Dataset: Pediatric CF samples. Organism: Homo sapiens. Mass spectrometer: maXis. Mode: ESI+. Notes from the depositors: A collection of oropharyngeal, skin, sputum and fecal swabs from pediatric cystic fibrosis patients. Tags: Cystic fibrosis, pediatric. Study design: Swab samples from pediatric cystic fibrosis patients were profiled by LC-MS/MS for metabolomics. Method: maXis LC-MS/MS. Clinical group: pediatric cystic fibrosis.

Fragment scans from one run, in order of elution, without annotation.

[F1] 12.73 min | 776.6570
117.089[13] / 171.122[11] / 178.127[8] / 205.193[8] / 226.944[12] / 283.269[12] / 309.275[100] / 309.318[10] / 310.276[9] / 326.322[8] / 339.316[10] / 425.320[9] / 447.293[8] / 563.370[10] / 591.459[9] / 706.839[10] / 773.586[12] / 776.657[28]

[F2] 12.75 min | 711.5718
223.130[10] / 283.264[10] / 365.133[56] / 366.138[33] / 367.140[14] / 401.228[16] / 429.267[8] / 439.202[8] / 495.272[12] / 551.330[9] / 607.387[14] / 663.453[21] / 686.787[12] / 686.828[8] / 687.474[12] / 708.619[9] / 709.577[12] / 711.571[100]

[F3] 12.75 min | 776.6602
226.949[11] / 283.262[39] / 301.214[10] / 309.280[100] / 310.278[14] / 365.140[11] / 389.249[12] / 437.272[12] / 445.287[15] / 496.343[12] / 497.876[11] / 621.422[15] / 641.451[18] / 662.122[11] / 707.630[11] / 730.527[11] / 773.572[18] / 774.595[11]

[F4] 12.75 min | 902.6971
126.096[12] / 166.089[12] / 226.945[16] / 283.264[25] / 284.320[12] / 285.263[12] / 298.963[13] / 563.392[13] / 575.869[13] / 621.422[14] / 838.639[14] / 898.697[20] / 898.755[30] / 899.671[30] / 899.742[27] / 900.658[19] / 900.716[13] / 902.693[100]

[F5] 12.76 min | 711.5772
107.964[6] / 133.081[9] / 270.252[6] / 337.099[10] / 365.129[45] / 366.138[39] / 367.139[8] / 397.375[6] / 402.234[5] / 607.382[10] / 608.411[7] / 663.446[7] / 686.797[12] / 687.135[6] / 687.469[6] / 687.804[9] / 709.566[6] / 711.571[100]

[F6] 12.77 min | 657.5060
158.963[5] / 223.951[6] / 250.187[6] / 282.272[7] / 289.254[6] / 290.172[6] / 307.265[6] / 311.290[13] / 317.169[100] / 318.171[19] / 319.175[8] / 329.331[6] / 653.520[9] / 654.531[20] / 654.629[8] / 655.480[9] / 655.554[23] / 657.503[48]

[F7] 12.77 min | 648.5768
255.230[14] / 256.234[2] / 283.259[3] / 337.103[100] / 338.106[11]

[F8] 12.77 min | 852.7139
133.098[8] / 181.186[13] / 209.118[9] / 226.947[16] / 243.082[9] / 259.200[11] / 283.262[100] / 284.264[24] / 433.358[10] / 533.348[9] / 552.439[10] / 565.284[9] / 642.442[9] / 663.600[10] / 753.588[11] / 849.695[26] / 850.682[14] / 852.708[84]

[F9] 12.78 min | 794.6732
109.086[12] / 133.084[10] / 189.124[9] / 220.176[9] / 229.087[8] / 235.167[8] / 259.237[12] / 269.260[12] / 275.164[10] / 283.217[11] / 283.260[100] / 284.259[35] / 289.141[11] / 311.294[66] / 312.297[30] / 473.337[9] / 554.369[10] / 660.581[12]

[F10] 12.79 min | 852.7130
89.053[5] / 109.098[5] / 134.107[4] / 181.080[4] / 233.170[5] / 283.223[5] / 283.260[100] / 284.263[24] / 337.100[4] / 359.250[4] / 502.386[4] / 567.472[4] / 782.601[5] / 827.904[5] / 849.698[9] / 850.693[10] / 850.978[4] / 852.712[33]

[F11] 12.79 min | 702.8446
117.086[22] / 175.131[13] / 226.950[12] / 283.262[32] / 291.220[17] / 307.263[13] / 311.298[11] / 362.927[16] / 365.135[100] / 447.284[17] / 466.795[13] / 495.324[15] / 505.327[10] / 561.358[9] / 699.504[11] / 699.549[18] / 700.539[11] / 700.611[12]

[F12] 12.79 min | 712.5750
216.919[28] / 283.261[23] / 298.276[17] / 300.890[18] / 317.205[21] / 337.102[23] / 367.136[21] / 367.349[19] / 401.227[19] / 459.305[17] / 609.404[17] / 614.475[17] / 641.441[57] / 686.789[37] / 687.481[19] / 687.797[41] / 709.581[28] / 712.570[100]
